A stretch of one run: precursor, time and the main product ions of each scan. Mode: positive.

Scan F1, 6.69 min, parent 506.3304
mzs = [128.0441,158.9603,177.1112,342.2949,346.7838,360.1842,499.7721,503.3305,504.2480,504.3398]
intensities = [167,177,228,250,177,180,186,487,999,259]

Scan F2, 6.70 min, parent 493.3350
mzs = [251.0919,368.8637,390.3617,392.7051,407.1779,419.1736,473.9588,490.2670,490.3766,491.2726]
intensities = [106,67,102,70,74,71,79,999,74,951]

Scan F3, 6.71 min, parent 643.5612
mzs = [263.1239,304.9017,354.7959,391.4409,393.2664,442.8044,535.0286,557.6239,639.4100,640.4121]
intensities = [971,805,860,749,763,749,860,763,763,999]

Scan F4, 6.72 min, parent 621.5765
mzs = [109.0992,379.4022,387.3958,405.4097,423.4153,424.4188,441.4266,459.4414,460.4465,619.4254]
intensities = [155,194,293,328,245,187,264,999,402,184]

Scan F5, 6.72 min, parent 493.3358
mzs = [130.9254,266.1774,277.1375,279.1159,354.1925,369.2776,436.1740,478.3119,490.2683,491.2735]
intensities = [68,62,72,70,64,64,61,66,999,519]

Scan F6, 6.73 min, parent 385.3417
mzs = [97.1012,203.1751,234.8801,306.1263,330.2262,336.2064,345.2259,369.1323,383.2642,385.3451]
intensities = [321,328,336,432,999,336,313,343,455,365]

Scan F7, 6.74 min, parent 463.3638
mzs = [133.0830,199.0956,215.2040,233.0346,239.1454,283.1769,315.2789,316.2976,385.0316,407.2457]
intensities = [999,462,462,380,421,685,578,495,396,421]

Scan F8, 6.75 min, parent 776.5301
mzs = [285.2405,531.2495,618.3087,618.4621,643.4735,644.4712,694.4473,740.4598,741.4596,760.4240]
intensities = [623,597,623,636,999,779,584,973,961,662]

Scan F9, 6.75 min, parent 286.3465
mzs = [131.0868,152.9452,158.0807,211.0603,229.9577,244.9356,248.0136,266.1443,268.2803,284.3285]
intensities = [559,586,652,586,546,493,599,613,693,999]

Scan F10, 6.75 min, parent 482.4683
mzs = [175.0370,178.1103,214.9355,239.1450,283.1744,405.2002,440.9627,461.7664,462.7720,465.3791]
intensities = [294,318,283,318,271,300,306,271,283,999]

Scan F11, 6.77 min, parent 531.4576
mzs = [227.0811,307.2199,352.1492,395.9698,419.1938,428.2114,462.5021,478.0493,525.0739,529.7593]
intensities = [999,731,671,790,686,716,671,671,656,701]

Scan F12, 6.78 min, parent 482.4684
mzs = [133.0854,148.0746,167.1076,287.1024,421.1400,450.2224,457.5031,463.3586,465.3763,466.3827]
intensities = [317,186,230,173,170,163,163,160,999,391]

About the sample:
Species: Cyanobacteria
Acquired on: maXis
Preparation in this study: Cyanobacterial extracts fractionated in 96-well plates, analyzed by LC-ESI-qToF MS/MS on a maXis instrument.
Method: LC-ESI-qToF MS/MS, maXis
Dataset: Cyanobacteria
